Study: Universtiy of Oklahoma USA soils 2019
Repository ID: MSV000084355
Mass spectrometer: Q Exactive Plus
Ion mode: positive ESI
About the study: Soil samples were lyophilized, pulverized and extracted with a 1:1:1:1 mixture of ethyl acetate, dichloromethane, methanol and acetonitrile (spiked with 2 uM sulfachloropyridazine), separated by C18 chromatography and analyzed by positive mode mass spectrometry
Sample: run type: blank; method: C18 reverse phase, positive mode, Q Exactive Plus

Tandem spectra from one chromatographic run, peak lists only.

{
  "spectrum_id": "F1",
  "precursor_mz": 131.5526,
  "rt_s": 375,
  "mz": [60.9870, 69.0706, 78.9975, 80.9932, 86.0968, 97.0079, 99.0036, 122.0193],
  "I": [4, 5, 7, 2, 69, 12, 59, 100]
}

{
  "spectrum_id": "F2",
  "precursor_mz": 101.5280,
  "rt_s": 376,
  "mz": [56.9655, 59.0611, 70.0131, 79.0183, 88.0235],
  "I": [100, 5, 14, 46, 17]
}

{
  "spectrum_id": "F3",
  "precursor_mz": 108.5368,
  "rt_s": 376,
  "mz": [56.9655, 81.0706, 85.0073, 86.0067],
  "I": [14, 9, 10, 100]
}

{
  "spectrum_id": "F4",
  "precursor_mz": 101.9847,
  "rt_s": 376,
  "mz": [56.9655, 70.0131, 79.0184, 88.0236],
  "I": [100, 14, 48, 20]
}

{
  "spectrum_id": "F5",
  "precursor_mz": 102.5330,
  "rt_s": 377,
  "mz": [56.9655, 70.0132, 79.0184, 88.0235],
  "I": [100, 9, 41, 24]
}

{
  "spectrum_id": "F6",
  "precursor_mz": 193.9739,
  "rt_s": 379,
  "mz": [58.0658, 107.0494, 135.0440, 170.9578, 176.0705],
  "I": [24, 17, 100, 2, 3]
}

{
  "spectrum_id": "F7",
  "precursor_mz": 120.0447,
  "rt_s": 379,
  "mz": [61.9764, 102.0915, 120.0447],
  "I": [6, 100, 11]
}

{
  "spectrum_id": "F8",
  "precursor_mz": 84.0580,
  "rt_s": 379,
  "mz": [56.0502, 71.0727, 84.0560],
  "I": [59, 3, 100]
}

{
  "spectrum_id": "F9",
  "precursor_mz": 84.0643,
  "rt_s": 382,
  "mz": [56.0502],
  "I": [100]
}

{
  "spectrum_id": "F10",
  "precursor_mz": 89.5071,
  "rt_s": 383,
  "mz": [61.0291, 72.0448, 72.0813],
  "I": [9, 9, 100]
}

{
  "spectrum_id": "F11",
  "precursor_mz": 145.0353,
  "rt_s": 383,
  "mz": [60.9871, 62.9297, 78.9975, 84.9600, 97.0080, 103.9557, 104.0089, 120.0236, 121.9662, 122.0193, 140.0296, 145.0350],
  "I": [4, 10, 6, 3, 14, 3, 4, 3, 24, 100, 4, 26]
}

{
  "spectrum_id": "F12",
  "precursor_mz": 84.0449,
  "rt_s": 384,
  "mz": [56.0501, 84.0448],
  "I": [20, 100]
}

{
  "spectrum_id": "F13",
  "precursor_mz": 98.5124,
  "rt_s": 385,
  "mz": [56.9655, 57.0453, 70.0656],
  "I": [100, 5, 4]
}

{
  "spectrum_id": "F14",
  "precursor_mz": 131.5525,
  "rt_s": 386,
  "mz": [60.9870, 69.0704, 78.9976, 86.0969, 97.0079, 99.0036, 122.0193],
  "I": [2, 3, 3, 78, 14, 53, 100]
}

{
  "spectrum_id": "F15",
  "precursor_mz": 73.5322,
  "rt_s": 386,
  "mz": [55.0550, 56.0503, 57.0342, 69.3211, 71.4207],
  "I": [16, 100, 35, 14, 16]
}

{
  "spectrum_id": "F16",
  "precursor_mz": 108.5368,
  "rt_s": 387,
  "mz": [56.9655, 67.0548, 77.0015, 86.0068],
  "I": [9, 15, 9, 100]
}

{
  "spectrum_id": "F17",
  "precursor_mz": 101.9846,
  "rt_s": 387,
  "mz": [56.9655, 70.0131, 79.0183, 88.0235],
  "I": [100, 12, 40, 21]
}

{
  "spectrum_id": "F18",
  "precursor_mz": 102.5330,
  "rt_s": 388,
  "mz": [56.9655, 70.0132, 79.0183, 88.0236],
  "I": [100, 7, 35, 16]
}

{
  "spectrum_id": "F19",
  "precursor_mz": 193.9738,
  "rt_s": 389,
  "mz": [58.0658, 107.0493, 135.0440, 152.9469, 176.0701],
  "I": [28, 19, 100, 2, 3]
}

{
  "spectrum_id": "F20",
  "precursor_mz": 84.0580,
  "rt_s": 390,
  "mz": [56.0502, 84.0560],
  "I": [65, 100]
}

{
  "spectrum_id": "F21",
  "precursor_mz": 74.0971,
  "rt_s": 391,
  "mz": [56.0502, 57.0342, 64.0431, 74.0969],
  "I": [15, 7, 1, 100]
}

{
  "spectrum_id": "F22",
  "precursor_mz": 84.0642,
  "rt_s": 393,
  "mz": [56.0502, 73.0440],
  "I": [100, 7]
}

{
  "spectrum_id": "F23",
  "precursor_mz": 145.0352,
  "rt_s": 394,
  "mz": [60.9870, 62.9297, 78.9974, 84.9602, 97.0079, 103.9556, 104.0090, 121.9662, 122.0193, 145.0351],
  "I": [3, 14, 5, 4, 12, 3, 4, 30, 100, 24]
}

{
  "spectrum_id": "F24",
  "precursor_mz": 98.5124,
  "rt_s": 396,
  "mz": [56.9655, 57.0454],
  "I": [100, 7]
}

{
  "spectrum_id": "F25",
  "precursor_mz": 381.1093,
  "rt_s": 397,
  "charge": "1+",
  "mz": [113.0214, 171.0625, 179.9691, 260.0232],
  "I": [15, 100, 17, 19]
}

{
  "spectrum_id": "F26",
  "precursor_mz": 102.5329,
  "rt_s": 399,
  "mz": [56.9655, 70.0131, 79.0184, 88.0235],
  "I": [100, 12, 47, 23]
}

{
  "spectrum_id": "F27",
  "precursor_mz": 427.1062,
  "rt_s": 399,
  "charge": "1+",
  "mz": [56.9655, 57.0342, 58.9611, 59.0498, 77.9275, 83.0853, 84.9601, 105.0337, 163.0748, 179.0027, 182.8988, 197.0120, 215.0231, 220.0278, 229.8811, 232.9275, 277.7571, 381.1008, 399.1111, 427.1044],
  "I": [6, 4, 3, 8, 3, 3, 6, 100, 15, 4, 3, 45, 8, 4, 3, 5, 4, 8, 7, 81]
}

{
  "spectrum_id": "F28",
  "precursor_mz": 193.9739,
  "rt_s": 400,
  "mz": [58.0658, 107.0494, 135.0440, 176.0704],
  "I": [27, 17, 100, 3]
}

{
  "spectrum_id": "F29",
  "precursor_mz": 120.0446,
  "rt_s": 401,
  "mz": [59.0736, 68.9562, 71.8799, 74.0605, 102.0917, 118.0760, 120.0445],
  "I": [5, 5, 6, 7, 100, 5, 10]
}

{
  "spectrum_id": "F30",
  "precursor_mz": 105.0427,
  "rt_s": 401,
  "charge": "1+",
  "mz": [53.0394, 60.9582, 76.0537, 95.0495, 105.0449],
  "I": [37, 10, 5, 100, 30]
}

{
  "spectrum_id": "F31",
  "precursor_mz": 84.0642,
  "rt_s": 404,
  "mz": [56.0502, 68.9282, 80.9176, 80.9650],
  "I": [100, 5, 5, 6]
}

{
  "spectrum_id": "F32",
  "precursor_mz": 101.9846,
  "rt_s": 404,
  "mz": [56.9655, 70.0131, 79.0183, 88.0236],
  "I": [100, 14, 45, 23]
}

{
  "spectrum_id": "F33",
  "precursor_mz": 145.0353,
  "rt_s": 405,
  "mz": [60.9871, 62.9297, 70.9990, 78.9976, 84.9602, 97.0079, 103.9557, 104.0089, 121.9662, 122.0193, 140.0300, 145.0351],
  "I": [4, 20, 3, 5, 4, 15, 7, 4, 40, 100, 4, 23]
}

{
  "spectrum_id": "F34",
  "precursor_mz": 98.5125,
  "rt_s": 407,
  "mz": [56.9655, 57.0454],
  "I": [100, 8]
}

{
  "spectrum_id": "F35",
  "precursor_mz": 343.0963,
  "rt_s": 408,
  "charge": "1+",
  "mz": [56.9655, 105.0336, 129.0221, 131.0374, 147.0327, 149.0482, 163.0751, 167.0588, 172.0642, 179.0015, 181.0169, 197.0122, 235.0632, 253.0742, 271.0848, 276.0897, 279.0531, 294.1008, 297.0638, 302.0691, 315.0755, 320.0801],
  "I": [60, 19, 12, 20, 12, 34, 11, 7, 8, 9, 8, 22, 14, 85, 37, 21, 54, 7, 100, 29, 9, 21]
}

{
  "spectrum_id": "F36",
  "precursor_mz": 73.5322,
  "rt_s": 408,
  "mz": [55.9526, 56.0502, 57.0342],
  "I": [17, 100, 37]
}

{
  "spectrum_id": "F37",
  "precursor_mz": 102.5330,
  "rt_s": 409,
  "mz": [56.9655, 70.0132, 79.0184, 88.0235],
  "I": [100, 10, 28, 17]
}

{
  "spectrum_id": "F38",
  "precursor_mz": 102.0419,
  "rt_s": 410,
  "mz": [56.9655, 70.0130, 79.0184, 88.0235],
  "I": [100, 11, 42, 18]
}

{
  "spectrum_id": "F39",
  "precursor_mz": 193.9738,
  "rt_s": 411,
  "mz": [58.0658, 69.9390, 107.0493, 135.0440, 170.9573, 176.0701],
  "I": [28, 6, 23, 100, 3, 4]
}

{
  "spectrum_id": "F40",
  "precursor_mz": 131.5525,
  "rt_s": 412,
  "mz": [69.0704, 78.9973, 86.0968, 97.0077, 99.0036, 104.0091, 122.0192],
  "I": [4, 3, 100, 10, 37, 2, 69]
}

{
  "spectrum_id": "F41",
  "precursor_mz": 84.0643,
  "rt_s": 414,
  "mz": [56.0502],
  "I": [100]
}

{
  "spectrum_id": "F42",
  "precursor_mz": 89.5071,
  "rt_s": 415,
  "mz": [61.0291, 72.0450, 72.0813, 75.9425],
  "I": [12, 12, 100, 6]
}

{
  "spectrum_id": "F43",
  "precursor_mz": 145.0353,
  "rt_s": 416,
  "mz": [60.9871, 62.9297, 70.9996, 78.9976, 84.9604, 97.0081, 103.9554, 121.9662, 122.0193, 140.0292, 145.0351],
  "I": [2, 27, 4, 6, 8, 16, 8, 64, 100, 2, 27]
}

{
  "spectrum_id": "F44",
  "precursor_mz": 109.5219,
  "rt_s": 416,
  "mz": [69.0454, 72.9375, 77.9992, 86.0070, 87.0045, 90.9481, 96.0097, 98.0141],
  "I": [5, 6, 13, 5, 100, 3, 13, 2]
}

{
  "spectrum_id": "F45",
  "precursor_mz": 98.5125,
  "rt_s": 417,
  "mz": [56.9655, 57.0455],
  "I": [100, 3]
}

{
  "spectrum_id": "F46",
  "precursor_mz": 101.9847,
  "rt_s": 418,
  "mz": [56.9655, 70.0131, 79.0183, 88.0235],
  "I": [100, 14, 47, 20]
}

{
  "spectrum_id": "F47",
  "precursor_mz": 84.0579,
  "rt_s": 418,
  "mz": [56.0502, 62.0942, 64.9810, 76.9317, 84.0559],
  "I": [58, 3, 3, 3, 100]
}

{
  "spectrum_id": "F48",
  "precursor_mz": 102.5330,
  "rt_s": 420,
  "mz": [56.9655, 70.0130, 79.0185, 88.0235],
  "I": [100, 9, 42, 18]
}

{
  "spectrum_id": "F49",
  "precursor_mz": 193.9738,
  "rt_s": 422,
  "mz": [58.0658, 107.0493, 135.0440],
  "I": [27, 18, 100]
}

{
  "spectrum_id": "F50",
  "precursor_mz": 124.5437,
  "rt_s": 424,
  "mz": [83.0608, 84.0449, 84.0562, 107.0605],
  "I": [100, 17, 23, 29]
}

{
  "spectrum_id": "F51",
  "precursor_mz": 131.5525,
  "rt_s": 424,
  "mz": [60.9871, 69.0704, 78.9974, 86.0968, 97.0081, 99.0036, 120.0241, 122.0193],
  "I": [2, 4, 3, 100, 7, 25, 2, 55]
}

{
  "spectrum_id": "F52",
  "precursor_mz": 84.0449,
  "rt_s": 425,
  "mz": [56.0502, 84.0448],
  "I": [20, 100]
}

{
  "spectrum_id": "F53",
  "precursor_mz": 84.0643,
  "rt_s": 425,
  "mz": [56.0502],
  "I": [100]
}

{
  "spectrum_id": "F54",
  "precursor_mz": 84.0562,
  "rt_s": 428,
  "mz": [56.0502, 84.0559],
  "I": [61, 100]
}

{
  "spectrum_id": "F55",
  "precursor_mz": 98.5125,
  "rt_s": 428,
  "mz": [55.9359, 56.9655, 57.0454, 70.0658, 76.9643, 81.0702],
  "I": [2, 100, 11, 4, 2, 2]
}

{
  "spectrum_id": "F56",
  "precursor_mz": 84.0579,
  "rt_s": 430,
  "mz": [56.0501, 70.9475, 84.0559],
  "I": [43, 14, 100]
}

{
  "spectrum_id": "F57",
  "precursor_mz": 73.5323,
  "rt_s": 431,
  "mz": [54.2388, 56.0501, 57.0342, 62.9593, 71.1856],
  "I": [17, 100, 31, 18, 45]
}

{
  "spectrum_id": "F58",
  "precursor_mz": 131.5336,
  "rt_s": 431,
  "mz": [69.0704, 86.0968, 97.0083, 99.0036, 122.0193],
  "I": [5, 100, 3, 22, 45]
}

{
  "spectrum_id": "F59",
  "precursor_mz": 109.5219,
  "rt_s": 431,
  "mz": [69.0452, 72.9376, 77.9991, 86.0068, 87.0044, 90.9479, 96.0096, 98.0136],
  "I": [6, 6, 12, 5, 100, 5, 14, 4]
}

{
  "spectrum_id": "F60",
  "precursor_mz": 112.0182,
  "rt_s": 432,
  "mz": [56.9655, 61.0402, 77.0133, 86.0187, 89.0024, 93.9326, 97.0098, 98.0077, 100.0289, 112.0182],
  "I": [32, 10, 24, 12, 100, 5, 9, 55, 7, 8]
}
